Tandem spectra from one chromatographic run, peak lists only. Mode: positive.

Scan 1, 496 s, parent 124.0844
Abundant (above 25% of base peak) at m/z 124.086.
Low abundance (below 5%) at m/z 83.062, 107.058, 115.965, 116.971.

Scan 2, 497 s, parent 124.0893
Abundant (above 25% of base peak) at m/z 124.087.
Low abundance (below 5%) at m/z 108.062, 121.870.

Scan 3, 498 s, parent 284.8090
Abundant (above 25% of base peak) at m/z 80.949, 83.085, 115.111, 120.057, 125.130, 163.147, 164.924, 171.080, 207.887, 225.019, 233.252, 238.881, 249.905, 251.911, 266.085, 266.262, 279.907.

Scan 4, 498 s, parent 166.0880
Abundant (above 25% of base peak) at m/z 124.087.
Less abundant (5-25%) at m/z 80.948, 102.950, 115.953, 120.082, 120.100, 124.064, 125.076, 126.076, 150.072.

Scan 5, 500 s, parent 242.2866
Abundant (above 25% of base peak) at m/z 242.283.
Less abundant (5-25%) at m/z 85.100, 109.105, 200.080.

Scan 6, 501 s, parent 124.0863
Abundant (above 25% of base peak) at m/z 124.087.
Low abundance (below 5%) at m/z 83.061, 84.058, 116.972.

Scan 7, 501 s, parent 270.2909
Abundant (above 25% of base peak) at m/z 85.101, 198.039, 228.228, 230.137, 233.005.

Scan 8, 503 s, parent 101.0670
Abundant (above 25% of base peak) at m/z 101.070.
Less abundant (5-25%) at m/z 100.074, 100.111, 100.510.

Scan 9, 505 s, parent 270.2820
Abundant (above 25% of base peak) at m/z 230.144, 270.281.
Less abundant (5-25%) at m/z 132.997, 150.058, 161.093, 194.018, 213.958, 231.125, 239.111.

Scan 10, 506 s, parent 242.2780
Abundant (above 25% of base peak) at m/z 107.061, 107.976, 109.039, 117.979, 133.075, 179.138, 184.889, 198.114, 207.135.

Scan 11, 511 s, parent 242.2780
Abundant (above 25% of base peak) at m/z 95.087, 137.132, 139.147, 155.974, 160.912, 184.888.

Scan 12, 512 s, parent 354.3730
Abundant (above 25% of base peak) at m/z 284.812, 354.376.
Less abundant (5-25%) at m/z 80.946, 103.077, 156.023, 173.092, 191.006, 202.875, 206.124, 214.217, 216.919, 224.883, 238.882, 269.871, 284.300, 313.169, 338.300.

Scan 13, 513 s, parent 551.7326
Abundant (above 25% of base peak) at m/z 87.043, 160.900, 162.908, 184.868, 190.899, 198.122, 205.103, 216.897, 253.141, 271.006, 283.313, 284.332, 298.346, 299.349, 324.799, 341.185, 352.256, 360.738, 369.189, 372.131, 384.744, 385.740, 389.724, 437.837, 438.854, 444.742, 504.678, 535.471, 543.848, 546.549, 546.600, 549.460.

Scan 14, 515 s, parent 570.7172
Abundant (above 25% of base peak) at m/z 570.723.
Less abundant (5-25%) at m/z 81.032, 169.031, 184.895, 229.156, 328.889, 371.236, 400.293, 400.731, 430.249, 437.785, 438.219, 564.381.
Low abundance (below 5%) at m/z 123.118, 149.071, 190.912, 226.945, 227.122, 233.089, 301.295, 304.837, 327.775, 355.330, 389.174, 401.007, 445.228, 449.370, 480.755, 527.351, 532.028, 567.435.

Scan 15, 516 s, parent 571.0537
Abundant (above 25% of base peak) at m/z 571.057.
Less abundant (5-25%) at m/z 117.092, 284.809, 342.784, 568.571.
Low abundance (below 5%) at m/z 81.029, 82.033, 87.975, 140.068, 147.016, 186.122, 190.911, 219.158, 233.014, 258.013, 305.876, 311.716, 336.925, 409.770, 523.899, 566.857, 568.374.

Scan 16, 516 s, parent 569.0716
Abundant (above 25% of base peak) at m/z 76.038, 80.043, 81.028, 87.045, 117.089, 162.907, 173.151, 185.155, 186.128, 190.907, 194.988, 214.943, 219.095, 245.085, 283.288, 286.254, 286.814, 293.209, 293.898, 300.292, 302.822, 310.308, 311.302, 313.200, 326.141, 327.195, 341.783, 400.988, 402.948, 417.929, 511.127, 563.426, 567.320.

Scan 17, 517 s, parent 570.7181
Abundant (above 25% of base peak) at m/z 570.721.
Less abundant (5-25%) at m/z 117.091.
Low abundance (below 5%) at m/z 81.030, 90.977, 175.131, 184.888, 186.093, 186.126, 197.074, 215.160, 233.176, 261.104, 261.131, 267.182, 302.216, 322.209, 336.982, 342.782, 371.783, 383.273, 396.898, 404.924, 425.660, 490.040, 513.088, 550.447, 561.619, 565.639, 565.882, 567.555, 568.567.

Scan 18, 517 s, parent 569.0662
Abundant (above 25% of base peak) at m/z 127.152, 175.142, 190.897, 202.073, 209.901, 213.119, 215.148, 233.172, 270.875, 273.189, 282.282, 283.284, 285.824, 286.853, 296.159, 302.209, 311.357, 312.241, 313.115, 314.213, 331.212, 333.987, 334.971, 352.886, 409.274, 447.714, 453.852, 496.333, 534.545, 552.547, 562.408, 563.950, 565.560, 566.537, 566.581, 567.361.

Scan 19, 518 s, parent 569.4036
Abundant (above 25% of base peak) at m/z 81.030, 87.027, 117.091, 157.105, 184.890, 186.124, 197.131, 215.139, 233.020, 244.166, 267.176, 270.180, 273.200, 282.274, 284.812, 286.863, 310.304, 409.258, 409.764, 430.314, 430.891, 442.011, 487.322, 526.416, 563.380, 567.050, 567.290.

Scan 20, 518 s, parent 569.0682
Abundant (above 25% of base peak) at m/z 101.098, 117.092, 175.131, 180.914, 186.127, 191.018, 233.172, 244.185, 246.167, 248.166, 282.280, 284.811, 285.810, 310.311, 312.338, 351.219, 352.801, 360.772, 364.241, 367.257, 472.790, 485.184, 495.309, 525.855, 561.121, 565.115, 567.375, 567.527.

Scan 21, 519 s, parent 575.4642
Abundant (above 25% of base peak) at m/z 357.273, 358.276, 575.461.
Less abundant (5-25%) at m/z 137.109, 142.964, 153.098, 184.892, 186.148, 228.146, 238.946, 248.165, 253.882, 280.814, 284.811, 287.024, 312.827, 321.237, 324.366, 336.903, 346.797, 349.178, 358.243, 365.155, 369.116, 375.170, 413.198, 493.802, 508.350, 515.025, 526.996, 556.469, 572.064, 573.348, 573.405, 573.452, 573.504.

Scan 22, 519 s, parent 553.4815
Abundant (above 25% of base peak) at m/z 550.629, 551.632.
Less abundant (5-25%) at m/z 117.089, 186.127, 255.230, 263.237, 298.343, 357.273.
Low abundance (below 5%) at m/z 82.073, 135.119, 139.073, 157.110, 175.133, 184.887, 189.172, 190.899, 244.162, 247.257, 342.772, 358.305.

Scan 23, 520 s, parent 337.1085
Abundant (above 25% of base peak) at m/z 97.066, 154.104, 207.203, 233.234, 302.854, 319.286.

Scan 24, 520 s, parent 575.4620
Abundant (above 25% of base peak) at m/z 575.465.
Less abundant (5-25%) at m/z 101.057, 140.063, 144.967, 168.013, 168.046, 184.897, 201.803, 216.933, 226.955, 235.084, 247.169, 261.131, 269.173, 276.208, 284.800, 295.220, 296.224, 302.213, 317.887, 321.236, 321.257, 357.275, 358.287, 404.826, 407.110, 408.152, 461.851, 506.749, 510.264, 514.732, 562.164, 572.070, 572.387, 573.369, 573.505.

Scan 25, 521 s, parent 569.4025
Abundant (above 25% of base peak) at m/z 99.000, 124.120, 157.099, 162.111, 175.040, 186.129, 216.108, 267.182, 282.281, 283.188, 287.005, 311.316, 324.802, 328.336, 332.837, 348.795, 352.793, 359.384, 386.764, 400.821, 447.307, 526.679, 528.238, 533.521, 566.575, 567.357, 567.554, 567.847.

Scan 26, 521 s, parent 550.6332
Abundant (above 25% of base peak) at m/z 550.630.
Less abundant (5-25%) at m/z 175.135, 298.352.
Low abundance (below 5%) at m/z 108.061, 125.133, 135.100, 161.132, 161.823, 179.144, 184.890, 188.077, 191.178, 226.228, 282.283, 284.813, 297.331, 299.348, 310.305, 338.775, 365.240, 390.195, 410.072, 419.065, 421.802, 425.305, 466.914, 475.293, 475.351, 507.003, 516.412, 546.151, 547.377, 547.503, 548.304, 548.384, 549.053.

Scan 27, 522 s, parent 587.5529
Abundant (above 25% of base peak) at m/z 80.951, 81.066, 82.945, 85.098, 89.049, 106.967, 107.085, 107.971, 179.059, 226.946, 235.200, 236.973, 244.159, 251.195, 253.275, 264.270, 265.271, 298.933, 366.340, 369.179, 382.847, 402.770, 404.749, 416.785, 418.770, 418.957, 421.784, 425.721, 431.807, 431.920, 466.233, 566.546, 581.367, 584.464, 585.256, 586.012.

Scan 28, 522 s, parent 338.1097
Abundant (above 25% of base peak) at m/z 299.152, 338.109.
Less abundant (5-25%) at m/z 171.132, 184.892, 239.098, 254.142, 305.374, 336.127, 336.183.

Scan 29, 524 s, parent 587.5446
Abundant (above 25% of base peak) at m/z 587.545.
Less abundant (5-25%) at m/z 117.090, 283.295.
Low abundance (below 5%) at m/z 81.035, 125.031, 139.901, 181.096, 250.856, 252.873, 263.977, 284.818, 286.272, 286.904, 295.891, 300.115, 303.812, 308.221, 342.120, 342.787, 351.223, 358.949, 378.836, 401.875, 414.727, 447.283, 469.293, 500.391, 584.403, 585.504.

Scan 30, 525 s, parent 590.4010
Abundant (above 25% of base peak) at m/z 587.547, 588.551, 590.400.
Less abundant (5-25%) at m/z 81.032, 186.123, 215.146, 267.181, 303.214, 352.805, 588.386.
Low abundance (below 5%) at m/z 117.092, 175.135, 354.798, 420.784, 588.494.

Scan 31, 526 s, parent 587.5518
Abundant (above 25% of base peak) at m/z 587.545.
Less abundant (5-25%) at m/z 81.031, 101.095, 117.089, 184.894, 233.176, 244.174.
Low abundance (below 5%) at m/z 80.945, 82.943, 94.946, 157.106, 175.131, 203.104, 208.099, 215.140, 236.144, 247.839, 279.989, 302.218, 304.040, 352.795, 434.779, 472.728, 561.989, 563.382.

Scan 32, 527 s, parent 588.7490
Abundant (above 25% of base peak) at m/z 117.089, 186.127, 233.176, 244.167, 546.662, 585.478.
Less abundant (5-25%) at m/z 156.055, 184.109, 215.147, 216.915, 247.833, 252.887, 255.155, 273.184, 284.811, 295.188, 305.859, 313.202, 389.260, 420.814, 505.346.

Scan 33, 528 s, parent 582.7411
Abundant (above 25% of base peak) at m/z 81.031, 99.082, 117.090, 161.130, 175.133, 186.124, 215.144, 233.174, 244.165, 247.836, 248.167, 263.234, 321.162, 420.812, 579.668.
Less abundant (5-25%) at m/z 186.087, 242.837, 302.723, 330.074, 384.746, 566.377, 581.050.

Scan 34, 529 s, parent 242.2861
Abundant (above 25% of base peak) at m/z 242.283.
Less abundant (5-25%) at m/z 130.154, 180.890, 184.869, 185.882.

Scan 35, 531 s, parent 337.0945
Abundant (above 25% of base peak) at m/z 97.103, 133.102, 169.035, 184.886, 185.944, 200.093, 214.021, 237.145, 335.001, 335.220.
Less abundant (5-25%) at m/z 135.005.

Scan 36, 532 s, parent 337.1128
Abundant (above 25% of base peak) at m/z 167.919, 196.069, 233.071, 277.191, 279.189, 293.163, 303.283, 318.135, 335.177.

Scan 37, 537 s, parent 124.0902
Abundant (above 25% of base peak) at m/z 124.087.
Low abundance (below 5%) at m/z 80.046, 83.061, 84.046, 96.053, 115.963.

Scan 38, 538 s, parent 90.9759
Abundant (above 25% of base peak) at m/z 89.002.
Less abundant (5-25%) at m/z 87.994.

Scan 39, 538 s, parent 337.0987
Abundant (above 25% of base peak) at m/z 152.014, 169.035, 210.068, 215.059, 217.066, 254.239, 297.222, 319.183.

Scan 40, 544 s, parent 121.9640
Abundant (above 25% of base peak) at m/z 121.967.
Less abundant (5-25%) at m/z 119.009.

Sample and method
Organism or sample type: Homo sapiens
Acquired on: impact
Preparation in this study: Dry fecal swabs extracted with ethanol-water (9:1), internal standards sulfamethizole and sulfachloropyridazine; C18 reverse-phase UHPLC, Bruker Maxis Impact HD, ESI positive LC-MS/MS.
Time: day 6
Clinical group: healthy
Method: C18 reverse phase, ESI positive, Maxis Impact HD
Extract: ethanol-water (9:1)
Material: feces
Title: Malawi Legume Study
MassIVE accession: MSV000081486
